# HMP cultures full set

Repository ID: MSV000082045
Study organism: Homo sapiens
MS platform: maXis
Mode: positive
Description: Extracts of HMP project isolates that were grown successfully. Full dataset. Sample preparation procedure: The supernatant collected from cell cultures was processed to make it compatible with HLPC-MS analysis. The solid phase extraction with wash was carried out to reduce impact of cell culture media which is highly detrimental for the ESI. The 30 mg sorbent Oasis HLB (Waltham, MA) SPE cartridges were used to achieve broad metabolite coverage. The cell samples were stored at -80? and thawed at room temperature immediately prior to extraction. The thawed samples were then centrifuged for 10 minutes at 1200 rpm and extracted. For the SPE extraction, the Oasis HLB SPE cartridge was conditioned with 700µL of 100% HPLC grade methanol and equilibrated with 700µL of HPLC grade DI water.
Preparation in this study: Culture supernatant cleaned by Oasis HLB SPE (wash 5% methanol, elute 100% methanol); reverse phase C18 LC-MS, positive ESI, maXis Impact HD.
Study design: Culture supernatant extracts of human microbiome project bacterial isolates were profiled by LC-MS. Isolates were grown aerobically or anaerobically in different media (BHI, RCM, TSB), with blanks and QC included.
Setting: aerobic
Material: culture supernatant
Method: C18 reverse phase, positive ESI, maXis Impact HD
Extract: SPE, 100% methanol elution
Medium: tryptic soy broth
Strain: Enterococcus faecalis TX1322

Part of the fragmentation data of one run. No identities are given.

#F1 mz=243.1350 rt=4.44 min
82.024	7
112.035	10
120.076	13
121.084	13
136.925	7
150.965	14
160.970	13
163.025	14
171.016	8
197.129	9
209.184	7
212.985	13
215.028	10
218.985	15
221.024	16
233.092	5
241.128	15
243.137	100

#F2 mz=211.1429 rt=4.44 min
83.041	5
86.089	14
110.054	4
111.075	6
119.082	5
125.982	7
126.118	4
127.084	4
138.126	3
149.013	6
154.070	9
154.956	3
157.040	4
168.075	8
175.144	7
183.150	7
194.090	4
211.141	100

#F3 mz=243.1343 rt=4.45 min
115.960	6
151.047	8
154.068	8
158.977	8
195.044	9
197.007	16
209.981	6
210.122	11
228.215	5
236.027	7
239.009	7
243.136	100

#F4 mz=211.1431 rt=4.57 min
86.090	9
108.074	4
132.993	2
138.121	4
140.142	4
150.931	5
154.069	3
155.078	3
155.152	3
170.079	2
170.948	2
183.146	11
193.774	2
194.188	2
211.141	100

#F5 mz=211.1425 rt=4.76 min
86.089	36
90.941	8
98.059	26
114.085	24
127.083	7
138.126	11
146.028	7
150.111	7
153.156	10
154.075	12
155.150	6
166.050	12
169.984	8
183.149	5
194.112	11
197.012	6
204.976	8
209.129	7
211.141	100

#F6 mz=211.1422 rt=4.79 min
84.950	3
85.095	3
86.089	23
98.055	4
114.081	8
126.065	2
130.996	2
138.084	5
146.078	3
154.069	3
165.145	4
166.126	3
167.123	2
169.063	6
182.080	3
183.139	13
184.151	3
190.031	3
193.043	3
194.122	5
201.099	3
211.141	100

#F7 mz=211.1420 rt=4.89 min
87.093	3
97.058	2
98.054	7
114.061	2
114.084	11
127.079	4
130.996	3
138.123	5
146.059	3
152.965	4
153.058	3
154.071	6
155.150	6
157.069	3
166.097	4
183.149	10
184.152	3
203.970	3
211.144	100

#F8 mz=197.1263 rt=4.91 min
80.941	4
83.043	3
98.059	15
100.069	6
115.949	3
128.098	4
133.962	4
135.004	2
139.069	4
152.103	4
153.059	3
154.070	3
169.103	3
169.129	13
170.103	4
177.957	2
191.969	3
197.126	100

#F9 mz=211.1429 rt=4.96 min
84.953	3
86.090	15
97.985	2
98.053	3
99.059	3
123.103	2
126.073	3
130.990	4
136.981	2
138.125	8
140.038	3
150.991	3
154.076	6
162.000	6
165.130	3
168.977	4
183.149	14
189.969	3
190.089	4
191.037	4
192.056	3
208.006	2
211.142	100

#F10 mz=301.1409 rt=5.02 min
111.037	8
120.994	15
138.904	9
140.945	12
147.037	9
165.089	10
179.094	8
190.895	10
194.911	8
198.128	12
221.884	12
240.991	6
242.033	8
243.945	6
252.914	6
253.037	8
258.969	7
259.082	8
261.122	17
262.082	11
265.148	18
268.959	15
270.176	14
273.987	8
274.852	8
294.996	7
295.935	10
301.143	100

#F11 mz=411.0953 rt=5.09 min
134.997	1
148.080	2
152.994	2
168.057	1
197.125	2
225.060	2
226.057	2
232.933	1
243.093	2
265.018	1
289.094	2
304.071	1
304.126	1
307.064	2
316.006	2
337.068	1
339.099	1
357.066	1
358.031	1
358.066	2
364.925	2
367.125	1
369.144	2
370.823	2
373.108	1
388.136	2
391.093	1
411.094	100

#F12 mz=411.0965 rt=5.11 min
89.053	2
90.970	1
189.009	1
197.030	1
210.008	2
220.870	1
223.102	2
226.059	1
227.039	2
248.881	2
267.238	2
269.073	2
277.091	1
281.051	1
285.005	1
299.065	1
301.122	2
312.960	2
317.002	2
325.969	1
336.020	1
344.886	2
349.290	1
367.073	2
369.120	1
376.917	1
392.055	2
411.096	100

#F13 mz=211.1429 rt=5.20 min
86.090	18
98.059	3
114.087	2
150.049	2
154.071	3
166.977	5
171.988	4
183.142	4
211.141	100

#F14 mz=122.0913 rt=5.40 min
88.016	9
105.063	100
106.068	3
107.512	12

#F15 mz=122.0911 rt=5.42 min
79.043	14
95.069	9
105.065	100
122.088	7

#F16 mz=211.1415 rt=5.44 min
86.086	6
89.902	3
98.054	13
114.088	3
115.998	4
138.071	4
138.120	4
143.993	3
151.975	5
173.123	8
183.149	10
194.068	4
205.993	3
211.143	100

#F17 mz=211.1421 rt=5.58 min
74.923	2
81.047	4
86.090	3
86.950	3
110.845	3
114.087	4
138.122	4
151.975	2
154.071	4
156.154	4
167.069	3
183.148	10
184.144	2
192.074	7
201.048	4
201.094	4
206.934	3
211.140	100

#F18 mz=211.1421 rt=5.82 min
84.949	4
86.089	38
98.974	6
114.084	7
127.082	8
138.122	6
183.145	5
206.923	8
207.058	6
211.143	100

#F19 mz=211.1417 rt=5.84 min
86.046	3
86.091	24
98.056	4
114.082	10
117.056	5
123.063	3
126.116	3
138.116	6
139.121	3
152.065	4
154.071	4
155.144	3
156.075	3
156.936	5
165.006	3
170.185	4
170.944	4
170.989	3
175.073	3
186.977	3
211.142	100

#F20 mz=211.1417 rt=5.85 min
86.084	13
86.966	6
88.907	4
98.056	6
138.123	5
139.055	4
139.133	5
146.092	4
147.001	5
154.063	3
155.150	4
167.022	4
183.125	8
183.145	13
184.150	5
185.024	8
200.028	7
201.006	4
211.141	100

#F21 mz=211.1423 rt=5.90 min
86.090	17
87.094	4
98.052	13
98.069	4
114.087	11
151.034	3
154.066	6
183.139	4
189.044	5
211.142	100

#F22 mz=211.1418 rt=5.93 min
86.090	12
98.053	10
109.105	3
138.123	10
153.060	5
154.068	20
155.151	7
183.147	13
186.961	5
193.082	5
194.117	9
211.142	100

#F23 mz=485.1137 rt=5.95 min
168.051	1
191.994	1
209.001	1
215.008	1
224.060	1
225.058	1
230.854	1
259.068	1
261.100	1
264.962	1
272.063	1
281.017	1
299.069	1
300.086	1
301.067	1
315.934	1
328.838	1
331.090	1
350.936	1
377.106	1
393.047	1
399.185	1
404.411	1
426.515	1
429.993	1
439.178	1
483.290	1
485.114	100

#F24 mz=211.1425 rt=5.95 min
86.090	18
98.052	8
138.127	3
150.114	5
154.067	4
156.157	7
165.074	4
183.149	10
184.142	3
193.160	7
196.959	4
200.076	6
211.142	100

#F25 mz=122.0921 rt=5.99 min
105.065	100
122.091	15

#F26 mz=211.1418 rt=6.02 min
86.088	17
98.053	18
114.084	11
122.053	5
131.927	7
138.123	11
169.096	6
183.147	12
211.144	100

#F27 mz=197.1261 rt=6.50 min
123.076	6
124.106	6
131.946	7
135.018	6
153.949	6
154.072	5
155.967	10
158.022	6
178.998	7
183.143	7
195.109	4
197.127	100

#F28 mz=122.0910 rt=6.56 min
105.064	100
107.005	12

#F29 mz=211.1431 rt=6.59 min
82.940	4
86.088	24
97.056	4
98.054	11
114.087	3
124.985	4
137.092	5
138.119	5
155.071	3
155.845	2
168.136	3
169.071	4
193.073	4
211.141	100

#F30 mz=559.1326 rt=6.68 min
80.942	2
95.007	2
109.061	2
160.983	2
183.026	2
197.883	2
210.989	2
217.052	3
219.107	2
225.041	6
238.018	2
249.077	3
266.997	2
290.894	2
299.076	2
300.064	2
324.198	3
341.037	2
357.073	4
375.101	5
375.810	2
449.885	3
473.228	3
475.220	2
508.845	2
535.829	3
546.603	2
559.135	100

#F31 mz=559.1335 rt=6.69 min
82.933	1
190.965	1
223.031	1
223.060	2
225.046	3
226.050	2
228.957	1
229.052	1
248.051	1
265.022	1
268.990	1
278.923	1
300.051	1
301.058	1
324.967	1
356.077	1
357.047	1
357.076	2
358.074	1
367.798	1
371.108	1
373.105	3
374.099	1
375.119	1
471.039	1
514.036	1
557.074	1
559.134	100

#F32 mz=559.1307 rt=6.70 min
191.019	1
209.011	1
223.058	3
224.063	1
225.057	3
226.049	2
227.038	1
228.021	1
229.021	1
258.931	1
285.010	1
287.008	2
298.083	1
299.059	2
300.064	1
301.053	1
355.063	1
356.072	1
357.072	3
371.103	1
372.094	1
373.094	3
374.092	1
375.079	1
431.083	1
511.722	1
559.130	100

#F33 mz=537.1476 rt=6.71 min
91.053	31
167.059	9
196.969	11
207.030	15
209.013	16
210.013	11
223.063	59
225.042	100
227.036	42
228.041	10
266.999	26
268.979	20
270.973	12
283.032	10
285.004	38
286.013	24
287.008	11
299.061	72
300.060	27
355.072	90
356.038	20
356.070	31
357.071	20
359.036	15
371.099	71
372.100	32
373.101	23
451.154	10

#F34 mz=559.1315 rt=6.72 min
91.053	2
161.948	1
223.061	2
224.048	1
224.069	1
225.031	1
225.061	1
226.039	1
227.037	3
241.106	1
268.992	3
269.970	1
286.010	2
287.020	1
299.062	2
300.060	2
301.063	3
301.211	2
302.220	2
356.075	2
357.073	3
358.077	2
371.111	2
373.092	4
428.290	1
430.079	1
516.948	1
559.132	100

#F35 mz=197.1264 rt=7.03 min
75.924	8
88.070	10
98.056	11
107.067	10
110.090	7
124.104	4
154.071	23
169.135	9
172.974	7
175.947	12
197.129	100

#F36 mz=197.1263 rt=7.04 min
98.054	13
113.065	8
124.110	9
125.036	6
125.964	9
136.098	6
141.134	5
152.101	6
154.072	6
168.848	10
179.113	8
197.127	100

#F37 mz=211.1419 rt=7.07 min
85.992	3
86.089	21
98.054	3
112.073	4
138.122	2
151.142	4
154.071	7
179.149	2
183.071	5
183.148	5
211.143	100

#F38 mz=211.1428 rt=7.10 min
86.089	27
98.054	4
114.087	5
127.072	3
127.081	4
130.916	3
169.073	5
183.143	5
193.093	5
211.142	100

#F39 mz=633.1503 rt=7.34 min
162.905	2
180.963	2
209.010	2
223.059	3
225.056	4
228.028	2
233.893	2
251.959	2
268.975	2
280.984	2
286.011	2
287.019	2
291.087	2
299.066	2
300.066	2
301.058	3
302.043	2
355.075	4
357.068	6
359.050	2
371.101	4
372.104	3
373.101	3
374.107	2
431.090	5
599.893	2
631.241	2
633.151	100

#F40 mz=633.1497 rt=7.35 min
80.945	1
167.052	1
168.059	1
223.061	4
224.067	2
225.040	2
225.064	2
227.044	1
268.991	1
285.025	1
286.017	1
287.013	1
288.000	1
297.076	1
299.066	1
300.062	2
301.058	2
301.086	1
355.063	1
356.068	3
357.069	4
371.102	2
372.109	1
373.096	4
374.102	1
431.096	1
447.113	1
633.151	100

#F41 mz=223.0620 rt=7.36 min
82.937	17
171.013	24
177.959	27
178.962	30
182.190	26
187.964	24
198.956	14
207.040	26
209.019	70
210.004	32
214.985	15
223.066	100

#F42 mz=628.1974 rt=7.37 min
91.051	16
149.045	13
167.052	12
207.029	19
209.006	20
223.062	61
225.041	100
226.040	14
227.022	13
227.042	19
266.999	9
281.052	20
283.027	14
284.032	9
285.009	30
286.010	14
297.087	18
299.062	51
300.061	13
355.072	40
356.069	20
357.063	11
359.033	9
371.103	84
372.102	22
373.096	13
429.090	15
445.112	27

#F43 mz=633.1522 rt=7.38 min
135.112	1
185.893	1
191.021	1
208.026	1
223.101	1
225.040	2
227.029	1
250.962	1
283.032	2
286.000	1
299.056	2
301.065	2
302.048	1
310.836	1
355.064	1
356.074	1
357.072	4
360.063	1
372.143	1
373.101	5
374.101	2
375.085	2
407.751	1
431.082	2
482.740	1
485.502	1
500.721	1
633.153	100

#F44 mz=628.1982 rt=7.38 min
91.051	15
167.058	25
208.123	14
208.999	19
210.005	16
223.064	41
225.042	88
239.096	36
243.059	15
245.974	14
268.986	20
281.052	57
283.032	17
285.005	33
286.019	16
297.083	38
298.081	20
299.060	88
300.064	34
301.062	18
355.073	91
356.070	57
371.100	100
372.100	25
373.110	21
374.098	22
400.962	17
429.089	22

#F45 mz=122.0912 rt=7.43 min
79.047	8
105.064	100
107.005	13
122.093	33

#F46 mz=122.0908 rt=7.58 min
103.048	5
105.064	100
106.068	10
122.092	12

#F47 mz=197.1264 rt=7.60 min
123.076	9
123.112	3
124.033	6
124.111	6
138.094	4
139.984	6
152.059	2
153.125	4
154.070	9
169.129	13
172.088	5
174.998	4
179.143	3
197.125	100

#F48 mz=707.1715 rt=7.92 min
167.053	1
209.012	1
223.065	3
224.063	1
225.042	3
268.001	2
268.991	1
287.008	1
297.080	1
298.083	1
299.065	3
300.065	1
301.058	4
355.071	3
356.070	2
357.068	3
361.034	1
371.104	3
372.101	2
373.102	5
374.103	2
429.094	1
430.094	1
431.090	4
445.118	1
446.126	1
447.122	2
707.171	100

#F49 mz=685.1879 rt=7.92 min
91.052	23
149.041	28
167.050	71
223.062	100
225.042	89
226.044	30
239.092	32
266.999	24
267.998	22
268.977	40
281.055	29
285.008	64
286.003	29
287.012	36
297.087	23
299.063	95
303.016	24
355.069	99
356.065	29
357.065	36
359.027	72
361.027	24
371.107	89
372.100	26
373.107	27
429.088	58
445.123	68
446.121	30

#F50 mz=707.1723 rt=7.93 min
91.052	2
149.045	2
223.064	3
224.063	2
225.041	6
226.043	2
227.042	3
267.000	1
285.010	2
297.086	3
299.070	3
300.065	1
301.067	3
355.074	1
356.069	2
357.080	2
359.044	1
360.030	2
361.024	1
371.104	5
372.104	4
373.103	4
374.098	4
429.091	2
430.091	2
431.092	2
447.128	1
707.171	100

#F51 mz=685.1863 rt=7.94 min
92.053	16
167.053	25
169.033	12
209.010	13
223.064	49
225.041	92
266.995	38
268.979	28
285.010	51
286.019	12
286.997	12
299.059	42
300.054	34
301.067	16
355.076	79
356.081	24
371.104	100
372.094	24
372.129	16
373.103	22
383.802	16
419.960	12
429.084	49
430.114	21
431.090	19
445.116	58
446.118	13
448.132	16
